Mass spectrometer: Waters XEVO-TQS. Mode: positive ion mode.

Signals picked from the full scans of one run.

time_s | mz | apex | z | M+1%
626 | 898.094 | 1.3e8 | - | -
626 | 846.037 | 1.3e8 | - | -
626 | 843.760 | 8.6e7 | - | -
631 | 871.212 | 1.3e8 | - | -
634 | 870.453 | 1.3e8 | - | -
634 | 871.338 | 1.3e8 | - | -
636 | 897.651 | 1.3e8 | - | -
638 | 870.389 | 1.3e8 | - | -
638 | 870.326 | 1.3e8 | - | -
642 | 870.263 | 1.3e8 | - | -
642 | 870.073 | 1.3e8 | - | -
642 | 870.326 | 1.3e8 | - | -
643 | 870.136 | 1.3e8 | - | -
643 | 870.389 | 1.3e8 | - | -
643 | 870.010 | 1.3e8 | - | -
643 | 871.148 | 1.3e8 | - | -
646 | 897.588 | 1.3e8 | - | -
648 | 897.651 | 1.3e8 | - | -
648 | 870.136 | 1.3e8 | - | -
648 | 870.073 | 1.3e8 | - | -
650 | 663.047 | 8.6e7 | - | -
652 | 895.817 | 1.3e8 | - | -
660 | 895.817 | 1.3e8 | - | -
660 | 785.125 | 1.1e8 | 2 | 57
660 | 785.061 | 1.1e8 | 2 | 67
660 | 784.998 | 1.0e8 | 2 | 83
660 | 784.935 | 1.0e8 | 2 | 94
660 | 784.872 | 9.4e7 | - | -
660 | 784.808 | 8.6e7 | 1 | 75
661 | 870.200 | 1.3e8 | - | -
664 | 895.817 | 1.3e8 | - | -
664 | 785.251 | 1.1e8 | 2 | 61
664 | 785.188 | 1.1e8 | 1 | 59
664 | 785.314 | 1.1e8 | - | -
664 | 785.378 | 9.9e7 | 2 | 68
668 | 897.588 | 1.3e8 | - | -
673 | 895.817 | 1.3e8 | - | -
674 | 1146.678 | 1.3e8 | 1 | 100
674 | 1146.741 | 1.3e8 | 1 | 100
674 | 1147.563 | 1.3e8 | - | -
675 | 1147.627 | 1.3e8 | - | -
676 | 1147.753 | 1.3e8 | - | -
678 | 1145.539 | 1.3e8 | 2 | 84
678 | 1146.804 | 1.3e8 | 1 | 100
678 | 1147.563 | 1.3e8 | - | -
678 | 1147.880 | 1.3e8 | 2 | 89
679 | 897.588 | 1.3e8 | - | -
679 | 897.525 | 1.3e8 | - | -
679 | 896.703 | 1.3e8 | - | -
679 | 1145.603 | 1.3e8 | 2 | 87
679 | 1147.247 | 1.3e8 | 1 | 83
679 | 1148.702 | 1.3e8 | 1 | 65
679 | 1148.006 | 1.3e8 | - | -
680 | 997.528 | 1.3e8 | 2 | 100
680 | 997.591 | 1.3e8 | 1 | 100
680 | 997.717 | 1.3e8 | 1 | 100
680 | 997.781 | 1.3e8 | 1 | 100
680 | 998.666 | 1.3e8 | 1 | 100
680 | 1145.476 | 1.3e8 | 1 | 100
680 | 1145.666 | 1.3e8 | 2 | 86
680 | 1145.729 | 1.3e8 | 2 | 92
680 | 999.552 | 1.3e8 | - | -
680 | 999.489 | 1.3e8 | - | -
682 | 997.844 | 1.3e8 | 2 | 100
682 | 1147.311 | 1.3e8 | 1 | 89
682 | 1147.374 | 1.3e8 | 1 | 89
682 | 1147.057 | 1.3e8 | 1 | 94
682 | 1147.121 | 1.3e8 | 1 | 96
682 | 1145.350 | 1.2e8 | 2 | 108
683 | 997.464 | 1.3e8 | 2 | 100
683 | 997.654 | 1.3e8 | 2 | 100
683 | 1145.413 | 1.3e8 | 2 | 100
683 | 1148.575 | 1.3e8 | 1 | 73
683 | 1148.512 | 1.3e8 | 2 | 77
683 | 1148.639 | 1.3e8 | 1 | 67
683 | 1148.765 | 1.3e8 | 1 | 63
683 | 1148.829 | 1.3e8 | - | -
683 | 1145.286 | 9.4e7 | 2 | 143
684 | 897.588 | 1.3e8 | - | -
684 | 998.287 | 1.3e8 | 1 | 100
684 | 998.983 | 1.3e8 | 1 | 100
684 | 999.046 | 1.3e8 | 1 | 100
684 | 999.172 | 1.3e8 | - | -
684 | 1147.437 | 1.3e8 | 2 | 100
684 | 1000.564 | 1.3e8 | - | -
684 | 1000.690 | 1.3e8 | - | -
684 | 1000.754 | 1.3e8 | - | -
684 | 1145.982 | 1.2e8 | 1 | 104
684 | 1148.196 | 1.1e8 | 1 | 74
685 | 997.338 | 1.3e8 | - | -
685 | 997.401 | 1.3e8 | 2 | 100
685 | 998.097 | 1.3e8 | 1 | 100
685 | 998.224 | 1.3e8 | 1 | 100
685 | 788.161 | 1.3e8 | 1 | 51
685 | 788.287 | 1.3e8 | 2 | 60
685 | 1000.501 | 1.3e8 | 2 | 100
685 | 1000.627 | 1.3e8 | - | -
685 | 1000.817 | 1.3e8 | - | -
685 | 788.098 | 1.3e8 | 1 | 55
685 | 788.224 | 1.3e8 | 1 | 52
685 | 787.908 | 1.3e8 | 2 | 91
685 | 787.844 | 1.2e8 | - | -
686 | 1000.374 | 1.3e8 | 2 | 100
686 | 1000.437 | 1.3e8 | 2 | 100
687 | 997.275 | 1.3e8 | - | -
687 | 1000.184 | 1.3e8 | 1 | 100
688 | 1001.070 | 1.3e8 | 2 | 100
688 | 1001.133 | 1.3e8 | 2 | 100
688 | 1001.702 | 1.3e8 | - | -
688 | 1001.766 | 1.3e8 | - | -
689 | 1001.323 | 1.3e8 | 2 | 100
691 | 897.462 | 1.3e8 | - | -
691 | 897.398 | 1.3e8 | - | -
691 | 895.880 | 1.3e8 | - | -
691 | 896.829 | 1.3e8 | - | -
691 | 896.766 | 1.3e8 | - | -
691 | 896.639 | 1.3e8 | - | -
691 | 896.576 | 1.3e8 | - | -
691 | 1002.082 | 1.3e8 | 2 | 100
691 | 1002.714 | 1.3e8 | - | -
692 | 1002.778 | 1.3e8 | 2 | 75
692 | 997.211 | 1.3e8 | - | -
694 | 1002.335 | 1.3e8 | 2 | 100
694 | 1002.398 | 1.3e8 | 2 | 100
695 | 1002.145 | 1.3e8 | 2 | 100
695 | 1003.094 | 1.1e8 | 2 | 105
695 | 1003.726 | 1.1e8 | 1 | 66
696 | 1002.208 | 1.3e8 | 1 | 71
696 | 1002.272 | 1.3e8 | 1 | 75
696 | 997.148 | 1.3e8 | - | -
698 | 896.766 | 1.3e8 | - | -
699 | 897.462 | 1.3e8 | - | -
699 | 896.829 | 1.3e8 | - | -
700 | 897.525 | 1.3e8 | - | -
700 | 896.703 | 1.3e8 | - | -
702 | 787.971 | 1.3e8 | 2 | 82
702 | 788.034 | 1.3e8 | 2 | 72
702 | 788.350 | 1.3e8 | 2 | 56
703 | 897.588 | 1.3e8 | - | -
703 | 895.817 | 1.3e8 | - | -
703 | 788.730 | 8.5e7 | - | -
703 | 788.604 | 8.4e7 | - | -
706 | 787.085 | 8.8e7 | 2 | 82
706 | 787.022 | 8.4e7 | 2 | 79
709 | 895.817 | 1.3e8 | - | -
712 | 897.588 | 1.3e8 | - | -
713 | 870.200 | 1.3e8 | - | -
713 | 870.326 | 1.3e8 | - | -
713 | 870.263 | 1.3e8 | - | -
713 | 871.275 | 1.3e8 | - | -
713 | 871.212 | 1.3e8 | - | -
713 | 871.085 | 1.3e8 | - | -
723 | 1071.660 | 1.3e8 | 1 | 100
723 | 1073.368 | 1.3e8 | 2 | 101
724 | 1071.597 | 1.3e8 | 2 | 87
724 | 1072.735 | 1.3e8 | 2 | 89
725 | 1071.470 | 1.3e8 | 2 | 94
725 | 1071.281 | 8.3e7 | 2 | 160
726 | 1071.533 | 1.3e8 | 2 | 83
726 | 1071.723 | 1.3e8 | 2 | 88
726 | 1071.407 | 1.2e8 | 2 | 106
726 | 1071.344 | 1.1e8 | 2 | 120
726 | 1072.166 | 1.0e8 | 2 | 133
729 | 897.525 | 1.3e8 | - | -
729 | 897.462 | 1.3e8 | - | -
729 | 895.817 | 1.3e8 | - | -
729 | 896.829 | 1.3e8 | - | -
729 | 896.766 | 1.3e8 | - | -
729 | 896.703 | 1.3e8 | - | -
729 | 896.639 | 1.3e8 | - | -
730 | 897.588 | 1.3e8 | 2 | 100
731 | 897.651 | 1.3e8 | - | -
736 | 898.031 | 1.3e8 | - | -
736 | 897.651 | 1.3e8 | - | -
737 | 870.200 | 1.3e8 | - | -
737 | 870.073 | 1.3e8 | - | -
739 | 898.221 | 1.3e8 | - | -
742 | 870.200 | 1.3e8 | - | -
743 | 901.257 | 1.3e8 | - | -
743 | 901.130 | 1.3e8 | 2 | 100
743 | 846.227 | 1.3e8 | - | -
743 | 846.353 | 1.3e8 | - | -
745 | 898.031 | 1.3e8 | - | -
745 | 897.968 | 1.3e8 | - | -
745 | 897.841 | 1.3e8 | 2 | 100
745 | 902.332 | 1.3e8 | - | -
745 | 902.269 | 1.3e8 | - | -
745 | 898.221 | 1.3e8 | - | -
745 | 898.157 | 1.3e8 | - | -
745 | 898.094 | 1.3e8 | - | -
745 | 901.194 | 1.3e8 | 2 | 100
745 | 901.067 | 1.3e8 | 2 | 100
745 | 901.004 | 1.3e8 | 2 | 100
745 | 900.941 | 1.3e8 | 2 | 100
745 | 900.877 | 1.3e8 | 2 | 100
745 | 900.814 | 1.3e8 | 2 | 100
745 | 870.136 | 1.3e8 | - | -
745 | 870.073 | 1.3e8 | - | -
745 | 870.263 | 1.3e8 | - | -
745 | 870.389 | 1.3e8 | - | -
